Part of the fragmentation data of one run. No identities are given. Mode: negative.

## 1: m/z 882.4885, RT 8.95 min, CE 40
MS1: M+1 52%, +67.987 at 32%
M/Z | intensity
78.9578 | 0.11
110.9839 | 0.04
227.2011 | 0.52
267.2328 | 1.00
395.2198 | 0.26
464.2776 | 0.52
882.4896 | 0.08

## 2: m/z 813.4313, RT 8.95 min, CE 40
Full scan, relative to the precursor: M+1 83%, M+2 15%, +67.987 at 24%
M/Z | intensity
78.9577 | 0.10
110.9841 | 0.07
167.0107 | 0.07
227.2011 | 1.00
395.2198 | 0.60
813.4294 | 0.06

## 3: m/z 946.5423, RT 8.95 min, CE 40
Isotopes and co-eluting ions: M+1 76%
M/Z | intensity
78.9578 | 0.16
152.9946 | 0.28
253.2169 | 0.93
481.2563 | 1.00
482.2615 | 0.05

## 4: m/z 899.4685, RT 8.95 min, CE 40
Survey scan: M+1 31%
M/Z | intensity
78.9578 | 0.16
152.9945 | 0.29
227.2004 | 0.10
253.2169 | 0.92
395.2216 | 0.04
481.2565 | 1.00
482.2601 | 0.05

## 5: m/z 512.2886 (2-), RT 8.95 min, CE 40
M/Z | intensity
78.9580 | 0.17
152.9946 | 0.46
189.8305 | 0.04
218.1536 | 0.06
218.1850 | 0.24
218.2159 | 0.07
219.0872 | 0.07
219.1072 | 0.12
219.1277 | 0.08
219.1486 | 0.04
267.2329 | 1.00
268.2356 | 0.04
303.4525 | 0.04
512.2871 | 0.43
603.3395 | 0.05
757.3450 | 0.09
1024.8322 | 0.04

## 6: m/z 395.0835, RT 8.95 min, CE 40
M/Z | intensity
78.9578 | 0.09
110.9839 | 0.07
167.0105 | 0.08
227.2014 | 1.00

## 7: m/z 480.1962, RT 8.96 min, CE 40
M/Z | intensity
78.9578 | 0.14
152.9949 | 0.28
253.2179 | 1.00

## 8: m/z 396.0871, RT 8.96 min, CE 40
M/Z | intensity
78.9578 | 0.16
110.9840 | 0.11
167.0104 | 0.10
227.2012 | 0.49
228.2047 | 1.00

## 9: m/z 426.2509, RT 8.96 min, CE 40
M/Z | intensity
78.9578 | 0.47
218.7832 | 0.31
218.8187 | 0.53
218.8479 | 0.16
219.0927 | 0.30
219.1131 | 0.46
219.1323 | 0.22
227.2009 | 0.75
228.2053 | 0.62
229.2068 | 1.00
322.7169 | 0.12
361.4137 | 0.13
426.2543 | 0.74

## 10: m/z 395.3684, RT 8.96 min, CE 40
M/Z | intensity
78.9578 | 0.09
110.9840 | 0.07
167.0105 | 0.10
227.2014 | 1.00

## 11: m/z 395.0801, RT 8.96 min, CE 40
M/Z | intensity
78.9578 | 0.07
110.9840 | 0.06
167.0104 | 0.08
227.2014 | 1.00

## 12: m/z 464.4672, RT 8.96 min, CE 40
M/Z | intensity
267.2331 | 1.00
268.2360 | 0.05

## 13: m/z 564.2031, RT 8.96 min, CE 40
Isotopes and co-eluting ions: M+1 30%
M/Z | intensity
78.9578 | 1.00
96.9680 | 0.07
99.9245 | 0.14
100.9318 | 0.04
114.9482 | 0.08
115.9195 | 0.15
116.9274 | 0.07
141.9589 | 0.17
150.9783 | 0.04
152.9947 | 0.85
178.8833 | 0.18
179.8911 | 0.25
180.8993 | 0.09
196.8941 | 0.29
205.9300 | 0.05
235.9171 | 0.09
253.2167 | 0.07
267.2328 | 0.38
277.9530 | 0.05
421.2357 | 0.05
487.1564 | 0.04
504.1584 | 0.06
528.1840 | 0.11
546.1915 | 0.09
564.2040 | 0.78

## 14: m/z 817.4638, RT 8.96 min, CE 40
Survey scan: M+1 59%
M/Z | intensity
78.9577 | 0.10
110.9839 | 0.07
167.0105 | 0.07
185.0210 | 0.04
217.9983 | 0.09
227.2010 | 0.66
253.2170 | 1.00
395.2196 | 0.42
421.2354 | 0.42

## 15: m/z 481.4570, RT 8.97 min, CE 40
M/Z | intensity
78.9578 | 0.18
152.9947 | 0.30
227.0319 | 0.04
253.2171 | 1.00
254.2202 | 0.06

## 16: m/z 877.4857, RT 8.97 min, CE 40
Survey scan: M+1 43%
M/Z | intensity
78.9578 | 0.19
152.9947 | 0.24
218.0577 | 0.19
253.2170 | 0.91
481.2567 | 1.00
482.2621 | 0.04

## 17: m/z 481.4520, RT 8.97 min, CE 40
M/Z | intensity
78.9578 | 0.14
152.9948 | 0.29
253.2172 | 1.00
254.2203 | 0.06

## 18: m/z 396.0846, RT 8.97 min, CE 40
M/Z | intensity
78.9578 | 0.14
110.9840 | 0.13
167.0105 | 0.15
227.2013 | 1.00
228.2047 | 0.94

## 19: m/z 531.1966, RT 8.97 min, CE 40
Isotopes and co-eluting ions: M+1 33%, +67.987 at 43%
M/Z | intensity
78.9578 | 0.11
112.9844 | 0.04
167.0112 | 0.07
218.0646 | 0.08
218.1050 | 0.07
227.2011 | 0.56
267.2328 | 1.00
395.2187 | 0.28
463.2053 | 0.11
464.2780 | 0.52

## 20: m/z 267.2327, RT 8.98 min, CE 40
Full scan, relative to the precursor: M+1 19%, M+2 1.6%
M/Z | intensity
267.1664 | 0.01
267.1803 | 0.01
267.2332 | 1.00
267.3047 | 0.01
267.3118 | 0.01

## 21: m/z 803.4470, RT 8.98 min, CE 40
M/Z | intensity
78.9578 | 0.56
96.9682 | 0.04
152.9947 | 1.00
219.1055 | 0.08
219.1264 | 0.08
227.2019 | 0.14
395.2181 | 0.13
407.2206 | 0.61

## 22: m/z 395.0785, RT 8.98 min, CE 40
M/Z | intensity
78.9578 | 0.08
110.9840 | 0.06
167.0105 | 0.09
227.2014 | 1.00

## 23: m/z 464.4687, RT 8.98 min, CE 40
M/Z | intensity
267.2331 | 1.00
268.2360 | 0.04

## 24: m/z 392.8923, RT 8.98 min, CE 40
M/Z | intensity
78.9579 | 0.12
84.0949 | 0.04
110.9841 | 0.12
167.0096 | 0.06
185.0208 | 0.04
218.1624 | 0.16
218.1901 | 0.24
225.1855 | 1.00
325.1830 | 0.04
352.9845 | 0.05

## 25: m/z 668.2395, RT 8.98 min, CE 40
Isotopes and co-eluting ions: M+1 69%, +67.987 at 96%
M/Z | intensity
78.9579 | 0.07
112.9842 | 0.14
140.0108 | 0.05
152.9953 | 0.07
224.8523 | 0.09
224.8750 | 0.08
266.7983 | 0.05
267.2329 | 1.00
307.2796 | 0.05
403.0651 | 0.05
410.5019 | 0.05
464.2776 | 0.43
532.2695 | 0.14
582.8445 | 0.05

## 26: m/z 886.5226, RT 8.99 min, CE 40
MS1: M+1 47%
M/Z | intensity
78.9578 | 0.05
253.2171 | 0.41
267.2328 | 1.00
421.2358 | 0.19
464.2776 | 0.58

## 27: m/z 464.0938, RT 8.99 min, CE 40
M/Z | intensity
267.2331 | 1.00

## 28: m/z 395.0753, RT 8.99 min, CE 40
M/Z | intensity
78.9578 | 0.11
110.9840 | 0.08
167.0105 | 0.09
227.2014 | 1.00

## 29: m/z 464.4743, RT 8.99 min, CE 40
M/Z | intensity
267.2332 | 1.00
268.2361 | 0.08

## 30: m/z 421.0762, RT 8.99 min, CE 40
M/Z | intensity
253.2175 | 1.00
254.2206 | 0.05

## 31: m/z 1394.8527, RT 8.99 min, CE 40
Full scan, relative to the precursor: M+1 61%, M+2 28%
M/Z | intensity
267.2328 | 1.00
464.2775 | 0.76

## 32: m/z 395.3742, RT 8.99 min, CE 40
M/Z | intensity
78.9578 | 0.10
110.9840 | 0.07
167.0104 | 0.10
227.2014 | 1.00
228.2045 | 0.08

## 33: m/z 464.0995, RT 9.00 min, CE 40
M/Z | intensity
267.2332 | 1.00

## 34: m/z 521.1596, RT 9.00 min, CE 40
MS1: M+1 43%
M/Z | intensity
57.9061 | 0.03
71.0122 | 0.03
78.9578 | 0.49
99.9245 | 0.15
110.9839 | 0.10
112.9844 | 0.09
115.9195 | 0.09
116.9272 | 0.10
152.9947 | 0.09
164.9945 | 0.05
167.0097 | 0.03
178.8834 | 0.28
179.8913 | 0.17
180.8991 | 0.14
193.9070 | 0.31
194.9153 | 0.12
196.8941 | 0.48
210.9097 | 0.08
218.1497 | 0.04
248.9590 | 0.04
249.9339 | 0.04
252.9208 | 0.04
253.2169 | 0.08
266.9359 | 0.05
267.2327 | 0.21
267.9445 | 0.04
464.2770 | 0.03
521.1611 | 1.00

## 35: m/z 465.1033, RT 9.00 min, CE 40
M/Z | intensity
78.9578 | 0.07
267.2336 | 1.00
268.2365 | 0.41

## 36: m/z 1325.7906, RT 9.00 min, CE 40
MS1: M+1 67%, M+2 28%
M/Z | intensity
218.1280 | 0.11
218.1546 | 0.05
227.2007 | 0.11
267.2327 | 1.00
395.2208 | 0.07
464.2771 | 0.69
465.2859 | 0.04

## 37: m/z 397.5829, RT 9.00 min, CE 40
M/Z | intensity
78.9578 | 0.17
110.9839 | 0.10
167.0106 | 0.09
168.0139 | 0.04
169.0147 | 0.07
227.2012 | 0.78
228.2047 | 0.55
229.2074 | 1.00
230.2094 | 0.04

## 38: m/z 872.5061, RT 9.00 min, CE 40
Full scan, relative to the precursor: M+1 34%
M/Z | intensity
78.9578 | 0.62
96.9683 | 0.04
152.9948 | 1.00
253.2173 | 0.05
267.2328 | 0.53
407.2202 | 0.61
464.2779 | 0.34

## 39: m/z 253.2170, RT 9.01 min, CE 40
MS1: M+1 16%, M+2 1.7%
M/Z | intensity
221.2192 | 0.01
253.2173 | 1.00

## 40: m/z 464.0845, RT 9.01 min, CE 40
M/Z | intensity
267.2332 | 1.00

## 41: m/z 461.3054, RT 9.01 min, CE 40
M/Z | intensity
53.0526 | 0.62
78.9576 | 0.79
99.0574 | 0.63
231.9700 | 0.60
265.2167 | 0.74
267.2322 | 1.00

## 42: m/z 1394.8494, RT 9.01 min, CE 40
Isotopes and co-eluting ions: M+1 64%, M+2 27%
M/Z | intensity
267.2329 | 1.00
464.2776 | 0.77

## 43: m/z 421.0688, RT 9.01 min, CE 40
M/Z | intensity
253.2173 | 1.00

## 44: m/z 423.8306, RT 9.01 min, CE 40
M/Z | intensity
78.9577 | 0.05
227.2009 | 0.07
253.2171 | 0.56
254.2204 | 0.50
255.2234 | 1.00
256.2261 | 0.06

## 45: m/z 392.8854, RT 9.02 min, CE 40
M/Z | intensity
78.9580 | 0.08
110.9837 | 0.15
169.1427 | 0.08
218.8339 | 0.12
218.8537 | 0.23
218.8746 | 0.20
218.8974 | 0.08
219.0616 | 0.07
219.0901 | 0.09
219.1228 | 0.36
219.1525 | 0.09
220.9708 | 0.08
225.1853 | 1.00

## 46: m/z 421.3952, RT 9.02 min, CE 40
M/Z | intensity
253.2174 | 1.00
254.2204 | 0.07

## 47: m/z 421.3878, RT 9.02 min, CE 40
M/Z | intensity
253.2180 | 1.00
254.2204 | 0.06

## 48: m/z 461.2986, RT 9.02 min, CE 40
M/Z | intensity
98.9962 | 0.56
99.9576 | 0.51
109.8939 | 0.55
118.8780 | 0.49
267.2314 | 1.00

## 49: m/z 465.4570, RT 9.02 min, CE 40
M/Z | intensity
78.9578 | 0.05
267.2329 | 0.34
268.2365 | 1.00

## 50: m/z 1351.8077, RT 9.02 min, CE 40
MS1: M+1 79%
M/Z | intensity
253.2167 | 0.15
267.2327 | 1.00
421.2352 | 0.11
464.2773 | 0.74

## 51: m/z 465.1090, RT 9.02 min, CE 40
M/Z | intensity
78.9578 | 0.06
267.2334 | 1.00
268.2363 | 0.38

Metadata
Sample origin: Edwardsiella tarda
Instrument: Agilent 6470A
Time: 5 h
Strain: ATCC 15947
Medium: M9 minimal medium
Treatment: control (no arginine)
Material: Bacterial cells
Run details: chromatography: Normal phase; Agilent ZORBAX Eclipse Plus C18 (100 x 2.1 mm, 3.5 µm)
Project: Impact of Exogenous Arginine Addition on the Bacterial Metabolome
